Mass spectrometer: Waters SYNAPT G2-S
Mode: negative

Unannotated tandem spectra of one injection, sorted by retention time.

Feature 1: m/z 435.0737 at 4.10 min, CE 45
strong (>30%): 160.040 162.055
medium (5-30%): 118.030 121.029 122.035 135.044 144.046 147.032 148.035 149.025 159.033 161.042 163.060 182.022
weak (<5%): 120.045 132.045 134.060 161.047 163.041 188.033 212.863 225.869

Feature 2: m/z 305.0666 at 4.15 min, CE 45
strong (>30%): 96.960
medium (5-30%): 79.957 147.894 160.042 207.857
weak (<5%): 91.050 92.027 97.066 98.067 123.049 132.047 134.062 135.029 136.072 148.035 160.079 161.024 162.055 196.904 205.857 274.876

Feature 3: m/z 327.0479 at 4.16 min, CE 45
strong (>30%): 118.942
medium (5-30%): 95.952 96.960 120.938
weak (<5%): 116.068 143.118 155.045 157.033 161.023 171.069 175.009 207.861 209.070 225.055 233.054 267.022

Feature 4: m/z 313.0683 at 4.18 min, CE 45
strong (>30%): 79.886 84.969 104.064 108.022 121.028 122.037 123.046 131.905 133.026 135.013 137.028 145.051 145.099 149.023 184.083 208.052 297.840 304.165
medium (5-30%): 74.890 84.032 155.895 156.057

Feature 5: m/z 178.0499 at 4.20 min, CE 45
strong (>30%): 59.499 59.691 108.021 135.047 153.669 155.294 155.396

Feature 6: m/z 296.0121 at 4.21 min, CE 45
strong (>30%): 160.039
medium (5-30%): 131.037 132.045 159.031 161.042
weak (<5%): 90.036 116.070 118.029 118.128 130.068 133.032 144.043 172.040 195.056 201.179 212.036

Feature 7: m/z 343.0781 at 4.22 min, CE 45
strong (>30%): 134.916 147.044 160.041 163.040
medium (5-30%): 122.028 132.908 144.051 159.044 161.042 167.033 170.062 171.151 175.085 179.037 192.039 196.117 197.045 239.043 240.044 246.094 263.040 268.958

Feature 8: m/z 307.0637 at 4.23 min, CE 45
strong (>30%): 96.959
medium (5-30%): 79.959 81.953 97.027 97.958 97.964 98.955 136.936 145.028 148.036 156.045 161.999 162.048 165.010 165.903 173.999 180.909 207.854 213.064 218.958 250.842 256.866

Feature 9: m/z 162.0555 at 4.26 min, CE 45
strong (>30%): 118.052

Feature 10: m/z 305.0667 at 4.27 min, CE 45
strong (>30%): 96.961
medium (5-30%): 86.977 97.069 98.012 100.908 105.035 134.045 148.994 154.950 158.023 158.061 161.024 161.044 162.026 167.007 170.075 177.052 178.905 191.981 196.903 197.902 207.858

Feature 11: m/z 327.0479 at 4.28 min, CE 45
strong (>30%): 118.942
medium (5-30%): 96.963 108.021 115.041 115.053 120.044 121.028 125.034 131.052 133.069 140.012 156.045 156.894 167.051 167.061 177.034 181.049 201.020 220.088 224.048 239.069 256.881

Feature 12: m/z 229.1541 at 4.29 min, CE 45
strong (>30%): 121.356 132.093 137.937 139.121

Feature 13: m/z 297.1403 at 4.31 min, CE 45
strong (>30%): 66.036 82.868 93.045 95.131 119.050 130.088 132.043 135.046 144.046 146.062 168.139 175.057 178.017 181.137 186.054 190.808 225.054 240.902 252.273 271.225 277.701 279.240

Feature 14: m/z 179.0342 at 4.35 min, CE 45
strong (>30%): 70.871 135.046 150.030

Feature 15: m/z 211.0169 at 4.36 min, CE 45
strong (>30%): 52.919 100.863 116.038 131.062 134.008 135.010

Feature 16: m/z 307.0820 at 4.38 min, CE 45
strong (>30%): 96.960
medium (5-30%): 92.052 109.017 116.073 121.031 132.154 136.136 147.891 151.192 158.060 171.989 182.036 197.064 207.854 214.061 214.922 225.872 226.954 236.044 240.088 249.796 284.705

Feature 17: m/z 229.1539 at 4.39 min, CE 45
strong (>30%): 136.950 166.866 178.706

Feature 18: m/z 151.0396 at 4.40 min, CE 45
strong (>30%): 108.020

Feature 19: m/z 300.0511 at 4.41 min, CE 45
strong (>30%): 96.961 97.114 104.040 134.062 145.054 146.050 157.134 158.059 159.067 161.049 190.053 196.902 238.053 239.021 267.824
medium (5-30%): 117.036 160.038 164.068 174.055 188.033 197.060 213.054

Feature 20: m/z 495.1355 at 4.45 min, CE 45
strong (>30%): 187.977 201.993 215.000 286.034
medium (5-30%): 79.958 98.061 121.029 123.044 124.015 129.104 135.045 163.041 200.985 202.994 216.006 251.133 251.140 260.024 276.922 287.042 329.075 331.093

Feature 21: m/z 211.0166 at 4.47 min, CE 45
strong (>30%): 131.059 194.877

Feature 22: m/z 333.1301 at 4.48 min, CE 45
strong (>30%): 97.030 109.030 119.050 122.036 123.046 134.037 134.068 135.045 143.054 145.031 161.027 161.067 171.081 176.928 186.056 195.042 195.049 196.051 208.054 212.047 212.965 219.098

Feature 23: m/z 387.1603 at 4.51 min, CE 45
strong (>30%): 67.010 99.016 109.029 124.009 125.024 134.037 135.140 136.044 137.036 149.987 150.027 152.825 161.046 165.055 170.023 176.009 177.101 220.045 220.103 227.085 285.832 287.075

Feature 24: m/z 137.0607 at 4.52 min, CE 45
strong (>30%): 65.140

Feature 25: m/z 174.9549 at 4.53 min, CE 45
strong (>30%): 83.679

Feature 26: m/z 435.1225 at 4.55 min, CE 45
strong (>30%): 93.034 117.031 135.044 137.024 137.052 137.059 144.045 148.017 161.021 162.031 163.040 165.021 190.027 191.034 208.856 264.100 384.266
medium (5-30%): 106.042 134.037 186.066 217.052 263.081

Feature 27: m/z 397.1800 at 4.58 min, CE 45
strong (>30%): 257.152
medium (5-30%): 91.030 107.051 109.030 109.066 123.043 133.077 142.042 161.019 165.057 173.022 175.004 185.056 189.126 190.128 224.058 228.240 240.074 245.189 253.157 258.153 262.113

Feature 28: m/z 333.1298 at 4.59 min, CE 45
strong (>30%): 85.027 102.043 121.028 121.033 123.047 124.004 127.056 132.021 134.036 135.006 135.043 136.054 142.064 147.041 162.026 185.036 186.057 196.045 200.050 207.060 207.860 224.045

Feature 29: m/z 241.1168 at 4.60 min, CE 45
strong (>30%): 130.086 145.888 148.901 208.854

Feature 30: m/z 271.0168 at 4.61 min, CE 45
strong (>30%): 135.045
medium (5-30%): 109.026 117.033 134.040 134.958 155.045 155.068 218.972 239.015 256.864

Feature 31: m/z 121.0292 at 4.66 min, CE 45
strong (>30%): 69.039 81.838 83.099

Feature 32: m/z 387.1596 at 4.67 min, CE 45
strong (>30%): 78.010 82.099 93.036 132.045 135.044 138.079 149.941 157.137 162.033 179.075 195.070 200.076 206.925 207.857 209.854 210.257 218.062 218.886 236.981 255.990 270.046 295.047

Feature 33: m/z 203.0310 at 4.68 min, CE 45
strong (>30%): 101.975 118.043 135.045 136.049

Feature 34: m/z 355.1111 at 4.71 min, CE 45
strong (>30%): 121.028 122.036 147.046
medium (5-30%): 81.034 105.045 117.035 123.046 137.025 143.048 145.028 155.088 159.046 161.057 161.063 163.036 163.076 173.059 175.038 179.072 196.074 212.034 227.050

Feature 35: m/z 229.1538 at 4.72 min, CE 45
strong (>30%): 52.132 196.902

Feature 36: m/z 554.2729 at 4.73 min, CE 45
strong (>30%): 114.056 125.071 127.088 152.060 155.081 195.110 195.116 211.108 285.168 323.207
medium (5-30%): 73.041 110.024 115.050 141.103 153.066 163.066 165.066 176.010 196.118 199.090 219.181 265.107

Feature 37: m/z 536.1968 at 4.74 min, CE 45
strong (>30%): 187.978 201.993 215.000
medium (5-30%): 79.957 109.028 121.029 135.046 138.032 163.041 185.162 185.166 186.159 200.984 203.000 216.009 229.155 260.020 286.036 300.050 329.077 536.193 536.203

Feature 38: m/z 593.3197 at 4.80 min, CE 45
strong (>30%): 285.168
medium (5-30%): 286.171
weak (<5%): 175.148

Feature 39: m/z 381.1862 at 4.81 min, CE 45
strong (>30%): 133.042 135.043 166.064 274.877
medium (5-30%): 115.065 136.083 148.045 150.020 152.030 155.083 156.081 166.051 168.038 189.036 193.102 201.090 237.066 277.176 283.126 307.996 311.089 314.813

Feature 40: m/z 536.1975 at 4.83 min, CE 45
strong (>30%): 186.161 187.978 201.993 215.001 286.037 300.051 536.198
medium (5-30%): 79.957 121.030 135.045 160.039 163.041 185.165 200.987 202.996 216.006 229.157 260.020 285.166 308.193 329.071 388.150

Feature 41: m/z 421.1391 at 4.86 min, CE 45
strong (>30%): 267.064 285.167
medium (5-30%): 71.050 95.054 106.018 113.096 121.066 125.101 127.049 139.113 147.044 161.043 180.851 189.069 193.157 205.159 210.966 220.057 238.059 249.054 251.072 315.079

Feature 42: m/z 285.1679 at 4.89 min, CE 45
strong (>30%): 65.990 73.023 95.049 97.064 99.084 121.065 122.040 137.025 141.096 147.084 153.038 155.972 166.812 171.057 184.188 191.871 206.965 213.246 222.783 255.025 256.871 270.153

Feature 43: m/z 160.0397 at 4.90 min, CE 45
strong (>30%): 105.023 131.032 131.038 160.043

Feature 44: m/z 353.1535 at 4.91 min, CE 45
strong (>30%): 67.020 117.036 137.023 147.894 157.065 160.017 188.986
medium (5-30%): 91.057 109.029 111.048 118.941 125.025 131.038 134.037 147.076 156.056 160.039 177.017 235.044 254.061 258.874 313.337

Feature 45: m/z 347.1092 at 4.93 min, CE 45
strong (>30%): 81.035 107.036 116.052 121.028 122.037 123.045 130.044 131.036 135.047 143.085 144.046 145.049 147.059 161.059 162.061 166.067 169.076 184.040 193.075 199.040 219.102 228.078

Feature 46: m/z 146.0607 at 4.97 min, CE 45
strong (>30%): 54.924 58.968 63.000 66.989 67.972 104.004 132.158 137.859

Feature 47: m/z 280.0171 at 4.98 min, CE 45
strong (>30%): 131.037 144.045 145.049 147.045 209.856
medium (5-30%): 115.044 125.140 131.898 158.061 166.068 181.896 191.033 197.057 199.040 209.850 229.240

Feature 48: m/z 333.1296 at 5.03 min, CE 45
strong (>30%): 63.033 93.034 95.016 95.049 109.028 121.028 122.035 124.018 133.065 135.046 137.022 145.029 148.048 161.062 170.059 193.085 202.052 208.020 212.050 252.786
medium (5-30%): 160.019 200.070

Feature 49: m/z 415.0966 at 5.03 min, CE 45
strong (>30%): 195.044 223.039 224.043 251.033
medium (5-30%): 132.022 144.044 146.061 157.062 167.051 169.062 179.054 185.021 196.047 196.052 208.053 212.030 224.051 239.998 252.038 253.039 253.044 253.104

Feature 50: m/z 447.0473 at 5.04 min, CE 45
strong (>30%): 144.045 212.032
medium (5-30%): 129.103 131.038 133.029 141.103 145.046 146.060 161.023 163.004 166.059 169.098 174.027 178.017 213.036 215.029 227.035 231.066 255.029 297.038 299.054 311.055

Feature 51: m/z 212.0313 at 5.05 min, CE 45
strong (>30%): 54.328 98.692 137.937 144.048 154.945

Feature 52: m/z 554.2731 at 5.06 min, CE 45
strong (>30%): 113.037 114.056 127.088 137.026 146.060 155.082 162.056 195.111 195.116 211.106 323.204 329.053
medium (5-30%): 93.045 113.071 114.019 123.046 152.061 169.094 186.123 227.993 259.068 392.083

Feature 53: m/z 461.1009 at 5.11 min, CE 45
strong (>30%): 223.038 252.040 253.048
medium (5-30%): 132.021 195.044 208.052 209.058 224.046 225.053 251.032 254.051
weak (<5%): 133.029 135.007 169.065 180.057 196.048 197.061

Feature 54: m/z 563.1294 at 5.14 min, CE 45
strong (>30%): 293.043 296.063 297.073 309.073 325.069 353.061
medium (5-30%): 95.051 114.055 130.087 151.110 161.050 228.146 233.044 240.041 261.038 282.048 293.080 294.043 295.065 298.077 325.077 365.056

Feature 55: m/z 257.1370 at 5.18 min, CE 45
strong (>30%): 106.040 107.051 123.079 125.042 127.075 132.041 133.029 137.061 139.077 149.099 151.117 155.058 159.886 196.902
medium (5-30%): 151.112 184.016

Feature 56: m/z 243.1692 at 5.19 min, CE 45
strong (>30%): 83.049 107.051 159.033 172.068

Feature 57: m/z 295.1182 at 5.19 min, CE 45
strong (>30%): 98.023 117.033 118.038 134.061 143.977 146.059 157.074 177.056 210.058 276.840
medium (5-30%): 170.036 173.056 177.075 225.054

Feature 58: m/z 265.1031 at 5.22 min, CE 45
strong (>30%): 83.030 93.035 96.053 106.912 148.082 151.113 164.059 249.148
medium (5-30%): 56.935 56.956 66.097 107.976 111.044 136.936 137.097 162.807 181.900 207.911 241.187 244.905 256.833 260.098

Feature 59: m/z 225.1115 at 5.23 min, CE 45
strong (>30%): 133.219

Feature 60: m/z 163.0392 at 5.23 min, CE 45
strong (>30%): 60.993 89.657

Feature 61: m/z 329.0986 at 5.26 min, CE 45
strong (>30%): 97.066 131.062 159.044 159.054 160.052 163.039 185.056
medium (5-30%): 84.048 107.049 131.052 137.030 137.097 141.047 146.038 161.058 174.029 183.037 190.060 204.042 219.101 223.042 247.032

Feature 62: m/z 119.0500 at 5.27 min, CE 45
strong (>30%): 52.796

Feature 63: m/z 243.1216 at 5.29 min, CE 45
strong (>30%): 61.890 62.986 69.000 84.934 93.034 96.950 98.010 119.048 120.140 124.141 128.956 130.884 152.003 155.826 160.040 160.207 187.243 209.062 215.920 224.938 235.178 240.236
